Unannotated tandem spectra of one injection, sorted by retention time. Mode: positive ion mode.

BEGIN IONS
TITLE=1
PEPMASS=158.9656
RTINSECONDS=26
90.929 3
90.978 100
97.103 5
99.048 3
100.076 4
101.057 4
115.053 3
116.047 3
123.084 6
142.049 4
END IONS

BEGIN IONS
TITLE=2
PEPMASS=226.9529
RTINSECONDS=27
83.084 7
90.977 100
91.054 6
115.072 7
123.082 6
133.836 7
149.099 6
151.148 5
153.058 7
158.965 80
166.088 7
166.111 6
168.035 31
169.106 6
187.016 5
193.161 6
209.082 17
210.107 9
END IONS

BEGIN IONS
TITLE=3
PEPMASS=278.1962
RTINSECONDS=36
84.082 2
91.055 8
105.070 9
117.070 10
129.070 1
155.085 4
178.077 2
179.085 2
191.086 7
192.090 1
205.101 3
218.109 2
233.134 47
234.136 7
278.194 100
END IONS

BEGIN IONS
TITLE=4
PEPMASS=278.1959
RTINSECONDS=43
84.081 1
91.055 6
105.070 8
117.070 8
129.070 1
155.085 3
178.078 1
179.085 2
191.086 6
192.090 1
205.101 2
218.109 2
233.134 39
234.136 6
278.194 100
END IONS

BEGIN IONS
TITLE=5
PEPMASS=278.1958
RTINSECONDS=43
84.082 2
91.055 7
105.070 9
117.070 10
118.073 1
129.070 1
155.085 4
178.078 1
179.086 2
191.086 7
192.089 1
205.101 3
207.117 1
218.109 3
233.133 41
234.136 6
278.193 100
END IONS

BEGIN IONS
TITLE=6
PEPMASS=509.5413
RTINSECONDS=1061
99.119 4
104.048 3
129.059 4
167.055 11
183.208 3
265.193 6
433.303 3
451.485 37
452.477 10
466.380 3
477.288 4
477.387 6
489.428 8
490.419 100
491.414 49
492.038 3
492.416 11
493.406 3
END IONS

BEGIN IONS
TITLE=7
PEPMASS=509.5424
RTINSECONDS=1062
83.083 4
133.080 3
149.051 6
178.020 3
223.113 3
240.131 3
255.232 6
381.326 4
442.366 3
451.484 61
452.478 12
472.404 7
475.193 4
489.411 8
490.416 100
491.416 54
492.412 10
492.443 5
END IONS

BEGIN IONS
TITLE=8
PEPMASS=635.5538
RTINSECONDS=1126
95.084 11
109.106 8
135.122 8
149.134 13
163.150 7
179.182 6
191.179 20
203.181 13
205.196 22
217.192 11
219.211 9
231.214 6
409.385 100
410.386 23
423.400 13
601.486 86
602.487 23
603.489 6
END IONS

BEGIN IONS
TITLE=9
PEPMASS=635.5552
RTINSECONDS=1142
95.087 5
109.103 5
137.132 9
149.134 13
163.146 6
177.162 8
191.180 25
203.180 12
205.194 27
217.196 11
219.212 6
231.211 6
409.381 100
409.442 5
410.387 20
601.487 37
602.482 25
603.488 8
END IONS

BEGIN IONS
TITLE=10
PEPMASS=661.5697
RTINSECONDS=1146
88.074 5
149.131 6
153.005 7
171.014 21
172.015 6
191.178 6
217.196 6
391.301 16
392.295 5
393.302 5
409.379 19
551.288 6
625.566 5
642.584 4
643.586 100
644.587 60
645.589 25
646.595 5
END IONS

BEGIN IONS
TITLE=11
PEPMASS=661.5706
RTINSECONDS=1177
95.085 5
121.105 5
137.008 5
149.133 4
153.004 11
163.144 5
171.010 25
191.177 22
203.182 9
205.195 17
391.305 14
409.384 46
409.423 6
410.390 12
625.576 5
643.586 100
644.592 61
645.589 25
END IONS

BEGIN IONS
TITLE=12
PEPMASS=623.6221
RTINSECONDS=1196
109.101 19
121.097 37
137.133 31
175.143 18
191.179 76
205.196 42
218.197 23
282.289 24
309.327 21
327.330 22
409.380 100
410.390 41
411.402 23
517.397 68
519.399 26
565.563 45
566.567 18
622.038 47
END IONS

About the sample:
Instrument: Maxis II q-TOF
Run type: blank
Study: Various plant parts
